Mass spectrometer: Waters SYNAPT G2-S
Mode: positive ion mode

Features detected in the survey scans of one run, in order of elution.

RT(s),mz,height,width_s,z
22,179.066,1.4e2,16,-
37,100.077,1.7e3,15,-
42,125.072,2.0e3,33,-
46,123.056,1.9e3,12,-
46,314.085,1.7e3,24,-
46,124.088,1.6e3,22,-
46,169.061,1.4e3,28,-
46,219.048,1.4e3,17,-
46,332.096,1.3e3,24,-
51,152.071,1.3e3,17,-
51,150.092,1.3e3,13,-
51,126.056,1.3e3,17,-
51,176.068,1.1e3,17,-
51,308.084,1.0e3,20,-
51,274.954,8.0e2,17,-
51,155.046,5.7e2,20,-
54,384.188,2.1e3,20,-
54,303.072,2.0e3,20,-
54,124.076,1.9e3,28,-
54,154.062,1.6e3,17,-
54,112.051,1.4e3,32,-
54,124.051,1.3e3,15,-
54,186.023,1.2e3,20,-
54,258.980,1.1e3,23,-
54,261.989,1.0e3,15,-
54,250.039,1.0e3,28,-
54,346.125,1.0e3,15,-
54,198.037,9.8e2,15,-
54,232.987,5.7e2,52,-
54,245.150,4.3e2,15,-
59,149.022,1.9e3,15,-
59,248.149,1.7e3,20,-
59,224.053,1.4e3,15,-
59,185.104,1.3e3,23,-
59,299.933,1.1e3,20,-
59,364.064,8.8e2,15,-
59,313.083,8.0e2,20,-
59,245.097,7.4e2,32,-
59,170.082,6.0e2,20,-
59,155.951,5.2e2,25,-
